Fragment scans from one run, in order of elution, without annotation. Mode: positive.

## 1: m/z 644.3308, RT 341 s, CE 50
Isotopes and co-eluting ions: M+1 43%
strong (>30%): 276.595 228.433 228.403 183.478 164.341 147.878 108.910 92.689 75.396 73.707

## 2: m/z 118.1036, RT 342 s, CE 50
strong (>30%): 59.073 58.065

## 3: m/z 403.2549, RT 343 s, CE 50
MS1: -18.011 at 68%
strong (>30%): 228.428
medium (5-30%): 254.166 228.398 93.733

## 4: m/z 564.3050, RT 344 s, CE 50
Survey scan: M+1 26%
strong (>30%): 228.418 70.065
medium (5-30%): 460.295 196.250 77.568 73.724

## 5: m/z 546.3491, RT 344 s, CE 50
strong (>30%): 228.428 228.381
medium (5-30%): 265.828 254.375 244.376 228.482 228.329 185.306 157.509 130.826 130.285 94.712 84.440 70.065 59.837

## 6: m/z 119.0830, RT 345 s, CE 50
strong (>30%): 60.076 59.073 59.068 58.065

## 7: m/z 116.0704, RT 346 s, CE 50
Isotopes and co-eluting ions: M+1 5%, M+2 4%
strong (>30%): 70.065
medium (5-30%): 116.070

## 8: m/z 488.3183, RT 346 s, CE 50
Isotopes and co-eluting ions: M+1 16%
strong (>30%): 389.016 152.061 118.086 70.065

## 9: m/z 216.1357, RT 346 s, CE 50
strong (>30%): 71.068 70.065

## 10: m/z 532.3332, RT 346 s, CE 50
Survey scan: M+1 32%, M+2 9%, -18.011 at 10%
strong (>30%): 518.100 222.117 178.865 70.065

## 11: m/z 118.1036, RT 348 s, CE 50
strong (>30%): 59.073 58.065

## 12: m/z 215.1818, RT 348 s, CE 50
strong (>30%): 70.065

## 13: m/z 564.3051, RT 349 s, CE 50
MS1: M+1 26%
strong (>30%): 228.413 70.065
medium (5-30%): 557.270 238.668 228.484 167.908 145.537 119.625 101.697 95.337 78.838

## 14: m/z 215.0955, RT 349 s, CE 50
strong (>30%): 70.065

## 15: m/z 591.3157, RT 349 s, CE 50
strong (>30%): 376.181 312.240 76.101 72.081 70.065

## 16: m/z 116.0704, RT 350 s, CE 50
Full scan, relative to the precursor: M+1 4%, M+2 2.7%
strong (>30%): 70.065
medium (5-30%): 116.070

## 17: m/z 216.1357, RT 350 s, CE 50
strong (>30%): 71.068 70.065

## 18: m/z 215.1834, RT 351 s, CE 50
strong (>30%): 70.065

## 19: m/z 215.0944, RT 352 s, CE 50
strong (>30%): 70.065

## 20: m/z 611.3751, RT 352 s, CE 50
strong (>30%): 337.984 302.330 291.559 269.430 228.426 198.705 70.065

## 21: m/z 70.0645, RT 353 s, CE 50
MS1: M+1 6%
strong (>30%): 70.065
weak (<5%): 68.049 43.054 41.038

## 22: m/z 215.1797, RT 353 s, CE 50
strong (>30%): 70.065

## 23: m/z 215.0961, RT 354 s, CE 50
strong (>30%): 70.065

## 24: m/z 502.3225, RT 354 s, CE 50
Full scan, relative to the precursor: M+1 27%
strong (>30%): 228.450 228.398 228.344 70.065 64.074

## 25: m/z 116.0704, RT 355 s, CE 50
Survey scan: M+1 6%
strong (>30%): 70.065
medium (5-30%): 116.070

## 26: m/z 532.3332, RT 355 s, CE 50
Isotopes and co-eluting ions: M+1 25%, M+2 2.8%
strong (>30%): 228.431 215.138 70.065
medium (5-30%): 231.542 151.781 107.159 99.140 93.400 88.397 81.803

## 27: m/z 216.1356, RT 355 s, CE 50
strong (>30%): 71.068 70.065

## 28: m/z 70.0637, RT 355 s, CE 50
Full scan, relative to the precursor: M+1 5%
strong (>30%): 70.065
weak (<5%): 68.049 43.054

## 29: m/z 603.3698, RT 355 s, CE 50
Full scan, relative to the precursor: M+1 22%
strong (>30%): 70.065
medium (5-30%): 286.174 189.125 183.150

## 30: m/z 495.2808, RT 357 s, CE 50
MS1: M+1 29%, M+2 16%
strong (>30%): 228.432 228.399 70.065
medium (5-30%): 339.127 278.603 247.375 242.558 161.316 145.164 120.713 109.672 81.204 74.512

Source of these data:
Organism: Escherichia coli
MS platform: Thermo Orbitrap Exploris 240
Material: culture supernatant
Time: 4 h
Treatment: untreated growth control
Strain: clinical isolate
Data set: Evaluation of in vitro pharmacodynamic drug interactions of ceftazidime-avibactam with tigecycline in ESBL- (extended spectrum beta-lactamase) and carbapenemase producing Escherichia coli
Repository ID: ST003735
